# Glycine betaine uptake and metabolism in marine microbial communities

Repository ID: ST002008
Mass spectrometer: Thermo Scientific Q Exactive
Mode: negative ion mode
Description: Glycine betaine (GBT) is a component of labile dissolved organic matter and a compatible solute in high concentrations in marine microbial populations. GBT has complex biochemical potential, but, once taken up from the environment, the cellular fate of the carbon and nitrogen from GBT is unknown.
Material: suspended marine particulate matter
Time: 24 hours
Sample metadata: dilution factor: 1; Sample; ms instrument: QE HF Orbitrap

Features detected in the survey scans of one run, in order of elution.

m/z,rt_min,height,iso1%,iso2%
185.0826,13.28,1.4e5,-,-
183.0670,13.30,1.9e5,-,-
119.0604,13.30,1.9e5,-,-
72.0079,13.30,1.7e5,-,-
88.0028,13.30,1.4e5,-,-
225.0893,13.31,1.7e5,-,-
180.9575,13.33,3.7e5,-,-
61.0094,13.33,2.1e5,-,-
122.0349,13.35,6.3e5,-,-
147.0668,13.35,4.5e5,-,-
161.0460,13.35,3.1e5,-,-
173.0461,13.35,3.0e5,-,-
216.0888,13.35,2.9e5,-,-
201.0777,13.35,2.6e5,-,-
213.0889,13.35,2.5e5,-,-
210.0783,13.35,2.4e5,-,-
108.0386,13.35,1.7e5,-,-
171.9906,13.36,4.6e5,-,-
60.9567,13.38,3.9e5,-,-
86.0236,13.39,4.5e5,-,-
146.0716,13.39,2.7e5,-,-
200.0938,13.39,2.0e5,-,-
135.0303,13.39,1.9e5,-,-
161.0826,13.39,1.5e5,-,-
206.9521,13.41,1.6e5,-,-
133.9842,13.41,1.6e5,-,-
304.9205,13.41,1.3e5,-,-
101.0345,13.41,1.2e5,-,-
138.0664,13.42,4.0e5,-,-
134.0715,13.42,2.5e5,-,-
100.0393,13.42,1.6e5,-,-
166.0536,13.42,1.5e5,-,-
203.0936,13.42,1.3e5,-,-
162.9593,13.42,8.7e4,-,-
80.0106,13.44,1.6e5,-,-
108.0556,13.44,1.6e5,-,-
213.0736,13.45,1.4e5,-,-
110.0349,13.47,6.4e5,-,-
95.0240,13.47,6.3e5,-,-
124.0506,13.47,6.3e5,-,-
65.9973,13.47,6.1e5,-,-
111.0553,13.47,5.9e5,-,-
76.0028,13.47,5.8e5,-,-
162.0666,13.47,5.0e5,-,-
149.0460,13.47,4.9e5,-,-
99.0189,13.47,4.7e5,-,-
97.0396,13.47,4.6e5,-,-
177.0776,13.47,4.3e5,-,-
187.0620,13.47,3.6e5,-,-
151.0618,13.47,1.6e5,-,-
61.0173,13.49,3.3e5,-,-
95.9790,13.49,9.7e4,-,-
337.9066,13.50,4.2e5,-,-
192.9720,13.50,1.4e5,-,-
112.9982,13.50,1.4e5,-,-
135.9443,13.52,1.4e5,-,-
222.9146,13.52,9.1e4,-,-
272.9246,13.53,1.4e5,-,-
171.1383,13.53,1.3e5,-,-
156.9424,13.55,2.5e5,-,-
198.9557,13.55,1.4e5,-,-
112.9846,13.58,1.1e5,-,-
97.0396,13.61,1.4e5,-,-
237.1242,13.61,7.6e4,-,-
138.0664,13.63,1.7e5,-,-
157.1227,13.64,3.2e5,-,-
339.9046,13.64,2.3e5,-,-
157.0512,13.66,3.6e5,-,-
76.9902,13.66,3.3e5,-,-
61.0032,13.66,2.9e5,-,-
90.0086,13.66,2.0e5,-,-
198.0782,13.66,1.8e5,-,-
61.0091,13.66,1.6e5,-,-
144.0558,13.66,1.6e5,-,-
145.0511,13.68,6.9e5,-,-
120.0557,13.68,5.4e5,-,-
118.0400,13.68,4.7e5,-,-
105.0447,13.68,4.6e5,-,-
163.0618,13.68,4.3e5,-,-
133.0510,13.68,4.0e5,-,-
134.0351,13.68,3.8e5,-,-
122.0349,13.68,3.4e5,-,-
176.9320,13.68,2.6e5,-,-
175.0619,13.68,2.5e5,-,-
189.0777,13.68,2.2e5,-,-
173.0463,13.68,1.8e5,-,-
129.0912,13.68,1.7e5,-,-
177.0775,13.68,1.2e5,-,-
367.0363,13.69,2.6e5,-,-
99.0189,13.69,2.1e5,-,-
249.9704,13.69,1.4e5,-,-
138.0188,13.71,2.1e5,-,-
61.9986,13.76,1.9e5,-,-
80.9157,13.76,1.2e5,-,-
100.0393,13.77,1.4e5,-,-
142.9723,13.79,3.1e5,-,-
105.9349,13.80,1.4e5,-,-
103.9978,13.82,4.7e5,-,-
61.0101,13.82,2.5e5,-,-
434.8142,13.85,1.8e5,-,-
214.0807,13.85,1.5e5,-,-
97.0083,13.88,5.9e5,-,-
95.9511,13.90,2.8e5,-,-
130.0401,13.91,5.7e5,-,-
118.0400,13.91,5.5e5,-,-
157.0512,13.91,5.0e5,-,-
105.0448,13.91,4.6e5,-,-
121.0509,13.91,4.1e5,-,-
218.8937,13.91,3.5e5,-,-
97.0292,13.91,2.7e5,-,-
147.0668,13.91,2.7e5,-,-
82.0287,13.93,6.5e5,-,-
82.0399,13.93,6.5e5,-,-
123.0553,13.93,4.1e5,-,-
100.9590,13.93,3.3e5,-,-
198.9270,13.93,2.8e5,-,-
61.0175,13.94,6.6e5,-,-
88.0029,13.94,2.8e5,-,-
232.8745,13.96,4.7e5,-,-
227.9888,13.96,3.7e5,-,-
81.9520,13.96,3.6e5,-,-
218.9050,13.96,3.6e5,-,-
213.0731,13.96,2.4e5,-,-
314.1445,13.96,1.7e5,-,-
217.8973,13.97,3.9e5,-,-
174.9368,13.97,3.5e5,-,-
97.0472,13.97,2.8e5,-,-
198.9187,13.97,2.8e5,-,-
96.8698,13.97,2.6e5,-,-
412.8318,13.99,3.4e5,-,-
95.9511,13.99,2.4e5,-,-
120.0557,14.01,5.8e5,-,-
96.7140,14.04,6.3e5,-,-
61.0270,14.04,4.6e5,-,-
84.0079,14.04,2.6e5,-,-
138.9368,14.05,3.3e5,-,-
107.0433,14.05,2.6e5,-,-
92.0495,14.05,1.7e5,-,-
61.0041,14.12,3.6e5,-,-
123.9011,14.12,2.2e5,-,-
96.9768,14.13,3.3e5,-,-
91.0210,14.13,2.4e5,-,-
114.9352,14.13,2.0e5,-,-
196.8849,14.13,1.9e5,-,-
138.0664,14.17,1.5e5,-,-
60.9794,14.20,3.6e5,-,-
87.0189,14.22,1.5e5,-,-
210.0593,14.22,1.4e5,-,-
120.0557,14.23,5.0e5,-,-
118.0401,14.23,5.0e5,-,-
171.0670,14.23,4.8e5,-,-
163.0618,14.23,4.4e5,-,-
121.0510,14.23,4.3e5,-,-
105.0448,14.23,4.1e5,-,-
159.0669,14.23,4.0e5,-,-
157.0513,14.23,3.9e5,-,-
128.9671,14.23,1.9e5,-,-
198.0782,14.23,1.5e5,-,-
100.0393,14.23,1.3e5,-,-
98.9657,14.23,1.2e5,-,-
60.9800,14.25,4.1e5,-,-
238.8788,14.25,1.8e5,-,-
101.0234,14.25,1.1e5,-,-
191.0194,14.26,1.8e5,-,-
112.9982,14.26,1.4e5,-,-
80.0106,14.26,8.5e4,-,-
61.0050,14.28,2.3e5,-,-
176.9321,14.29,1.7e5,-,-
227.9834,14.31,1.1e5,-,-
339.9046,14.33,2.1e5,-,-
173.0462,14.33,1.3e5,-,-
108.0556,14.33,1.1e5,-,-
122.0350,14.36,5.2e5,-,-
107.0240,14.36,3.6e5,-,-
108.0192,14.36,3.1e5,-,-
177.0776,14.36,2.5e5,-,-
65.9973,14.36,2.4e5,-,-
121.0397,14.36,1.8e5,-,-
111.0190,14.36,1.5e5,-,-
190.0732,14.36,1.2e5,-,-
237.1244,14.36,8.5e4,-,-
60.8695,14.39,6.9e5,-,-
92.0243,14.41,5.4e5,-,-
95.0240,14.41,2.7e5,-,-
149.0460,14.41,1.5e5,-,-
165.0775,14.41,1.1e5,-,-
216.0889,14.41,9.5e4,-,-
136.0507,14.42,5.7e5,-,-
133.0510,14.42,3.2e5,-,-
107.0434,14.42,2.9e5,-,-
110.0349,14.42,2.3e5,-,-
147.0668,14.42,2.2e5,-,-
160.0510,14.42,1.1e5,-,-
129.0912,14.42,1.0e5,-,-
61.9983,14.44,2.1e5,-,-
107.0372,14.44,1.1e5,-,-
80.0106,14.47,1.1e5,-,-
101.0233,14.49,8.7e4,-,-
135.9442,14.52,1.3e5,-,-
133.9842,14.52,8.5e4,-,-
171.0670,14.55,4.8e5,-,-
146.0239,14.55,8.8e4,-,-
108.0193,14.56,2.0e5,-,-
148.0508,14.60,5.1e5,-,-
66.0086,14.60,2.9e5,-,-
149.0460,14.60,2.6e5,-,-
202.0732,14.60,2.3e5,-,-
205.1595,14.60,1.8e5,-,-
114.9352,14.61,2.0e5,-,-
175.0244,14.61,1.1e5,-,-
246.9301,14.63,1.9e5,-,-
165.0187,14.64,1.7e5,-,-
210.0592,14.69,1.8e5,-,-
87.0188,14.69,1.7e5,-,-
88.0029,14.69,1.5e5,-,-
135.0556,14.69,9.8e4,-,-
171.1385,14.69,8.8e4,-,-
92.0243,14.71,6.0e5,-,-
163.0618,14.71,4.9e5,-,-
159.0669,14.71,2.9e5,-,-
60.9784,14.71,2.5e5,-,-
173.0827,14.71,1.9e5,-,-
148.0508,14.72,5.7e5,-,-
136.0507,14.72,5.6e5,-,-
122.0350,14.72,5.4e5,-,-
81.0446,14.72,4.4e5,-,-
95.0240,14.72,3.6e5,-,-
107.0240,14.72,3.5e5,-,-
111.0553,14.72,3.0e5,-,-
108.0193,14.72,2.6e5,-,-
97.0396,14.72,2.0e5,-,-
121.0397,14.72,1.7e5,-,-
137.0348,14.72,1.7e5,-,-
69.0082,14.72,1.5e5,-,-
173.0462,14.72,1.4e5,-,-
100.0393,14.72,1.3e5,-,-
179.0568,14.72,1.2e5,-,-
186.0780,14.74,2.7e5,-,-
238.8700,14.74,1.4e5,-,-
166.0615,14.74,1.1e5,-,-
256.9469,14.74,1.0e5,-,-
227.9851,14.75,2.0e5,-,-
138.0188,14.75,1.5e5,-,-
237.8712,14.75,1.2e5,-,-
234.8722,14.77,1.4e5,-,-
99.0189,14.78,2.4e5,-,-
117.0183,14.78,1.8e5,-,-
265.9104,14.78,1.2e5,-,-
60.9564,14.80,2.3e5,-,-
240.8709,14.80,1.8e5,-,-
116.9334,14.80,9.7e4,-,-
112.9846,14.81,1.0e5,-,-
141.0005,14.81,8.8e4,-,-
61.0095,14.83,2.1e5,-,-
61.0076,14.83,1.8e5,-,-
60.9727,14.83,1.7e5,-,-
144.0559,14.85,1.9e5,-,-
60.9738,14.85,1.7e5,-,-
61.0269,14.92,2.9e5,-,-
215.0740,14.92,2.0e5,-,-
92.0495,14.94,1.8e5,-,-
61.0167,14.96,6.4e5,-,-
82.0287,14.96,4.5e5,-,-
132.9834,14.96,3.8e5,-,-
100.0393,14.96,1.6e5,-,-
110.0349,14.97,2.9e5,-,-
125.0346,14.99,2.3e5,-,-
160.0509,14.99,1.5e5,-,-
171.1385,14.99,1.3e5,-,-
280.9058,15.00,1.9e5,-,-
68.0130,15.03,6.2e5,-,-
66.0086,15.03,4.8e5,-,-
175.0619,15.03,4.0e5,-,-
60.9567,15.03,3.4e5,-,-
121.0397,15.03,2.4e5,-,-
177.0776,15.03,2.2e5,-,-
111.0189,15.03,1.9e5,-,-
72.0079,15.03,1.7e5,-,-
216.0888,15.03,1.4e5,-,-
203.9286,15.03,1.1e5,-,-
72.9920,15.03,1.0e5,-,-
131.0354,15.05,6.6e5,-,-
163.0618,15.05,6.4e5,-,-
148.0508,15.05,5.5e5,-,-
120.0557,15.05,5.2e5,-,-
157.0512,15.05,4.6e5,-,-
123.0554,15.05,4.4e5,-,-
133.0510,15.05,4.3e5,-,-
150.0664,15.05,4.3e5,-,-
147.0668,15.05,2.4e5,-,-
189.0776,15.05,2.4e5,-,-
161.0461,15.05,2.0e5,-,-
187.0620,15.05,2.0e5,-,-
114.9344,15.05,1.9e5,-,-
133.0398,15.05,1.6e5,-,-
249.9704,15.05,1.6e5,-,-
135.0556,15.05,1.6e5,-,-
202.0731,15.05,1.6e5,-,-
256.9468,15.05,1.5e5,-,-
173.0462,15.05,1.4e5,-,-
129.0912,15.05,1.3e5,-,-
100.0029,15.05,1.0e5,-,-
227.9849,15.06,1.9e5,-,-
112.9981,15.06,1.4e5,-,-
272.9246,15.08,1.2e5,-,-
198.9557,15.10,1.3e5,-,-
214.9335,15.10,1.2e5,-,-
112.9845,15.10,1.0e5,-,-
61.0090,15.13,2.1e5,-,-
96.0080,15.13,1.4e5,-,-
88.0029,15.14,1.9e5,-,-
115.0390,15.14,1.5e5,-,-
96.9687,15.16,3.2e5,-,-
138.0664,15.16,2.6e5,-,-
61.9990,15.19,1.8e5,-,-
98.9657,15.19,1.5e5,-,-
304.9208,15.21,1.4e5,-,-
253.9028,15.21,1.3e5,-,-
88.9869,15.21,9.8e4,-,-
227.9870,15.24,2.0e5,-,-
188.9539,15.25,1.6e5,-,-
118.0400,15.28,4.8e5,-,-
177.0776,15.28,2.3e5,-,-
187.0620,15.28,1.8e5,-,-
80.9156,15.28,1.0e5,-,-
214.9335,15.30,1.1e5,-,-
114.0186,15.31,1.8e5,-,-
96.0080,15.31,1.3e5,-,-
148.0508,15.33,5.2e5,-,-
105.0447,15.35,4.1e5,-,-
173.0462,15.35,1.2e5,-,-
112.9982,15.36,1.3e5,-,-
61.0367,15.38,1.5e5,-,-
60.9738,15.39,1.7e5,-,-
111.0189,15.39,1.5e5,-,-
108.0556,15.39,1.4e5,-,-
100.0393,15.39,1.2e5,-,-
61.0270,15.41,3.4e5,-,-
137.0347,15.41,1.7e5,-,-
60.9568,15.42,3.5e5,-,-
117.9276,15.42,3.4e5,-,-
61.0043,15.42,2.8e5,-,-
108.0192,15.42,2.1e5,-,-
61.9984,15.42,1.9e5,-,-
149.0461,15.42,1.6e5,-,-
80.0106,15.42,1.5e5,-,-
114.9352,15.42,1.4e5,-,-
171.0669,15.44,3.9e5,-,-
189.0776,15.44,2.5e5,-,-
160.0509,15.44,1.9e5,-,-
190.0731,15.44,1.4e5,-,-
138.0188,15.47,1.8e5,-,-
99.9247,15.47,1.8e5,-,-
227.9824,15.47,1.8e5,-,-
173.9769,15.47,1.2e5,-,-
272.9243,15.49,1.5e5,-,-
60.9800,15.52,2.6e5,-,-
61.0038,15.52,2.5e5,-,-
194.9054,15.52,2.3e5,-,-
214.9336,15.52,1.2e5,-,-
115.0390,15.53,1.9e5,-,-
138.0663,15.55,1.9e5,-,-
143.9148,15.57,1.2e5,-,-
131.0354,15.58,4.6e5,-,-
121.0509,15.58,4.4e5,-,-
61.0175,15.58,4.0e5,-,-
134.0351,15.58,3.9e5,-,-
157.0512,15.58,3.3e5,-,-
90.0086,15.58,3.2e5,-,-
130.0401,15.58,3.2e5,-,-
162.0666,15.58,2.0e5,-,-
213.0733,15.58,1.8e5,-,-
172.0624,15.58,1.5e5,-,-
129.0912,15.58,1.1e5,-,-
122.0349,15.60,4.1e5,-,-
175.0620,15.60,3.5e5,-,-
110.0349,15.60,3.0e5,-,-
121.0398,15.60,2.2e5,-,-
149.0461,15.60,2.0e5,-,-
187.0622,15.60,1.7e5,-,-
111.0190,15.60,1.7e5,-,-
137.0348,15.60,1.2e5,-,-
146.0716,15.60,1.1e5,-,-
140.0457,15.60,8.6e4,-,-
133.9842,15.63,1.4e5,-,-
141.0006,15.63,1.1e5,-,-
210.0592,15.66,1.4e5,-,-
161.0462,15.68,1.1e5,-,-
265.9107,15.68,1.1e5,-,-
256.9113,15.68,1.0e5,-,-
227.9829,15.71,2.0e5,-,-
114.9352,15.71,1.9e5,-,-
63.9995,15.71,1.6e5,-,-
60.9568,15.74,2.6e5,-,-
188.9540,15.74,1.1e5,-,-
66.0086,15.75,3.2e5,-,-
166.0536,15.75,1.2e5,-,-
165.0187,15.77,2.6e5,-,-
209.0090,15.78,6.4e5,-,-
61.0094,15.82,1.8e5,-,-
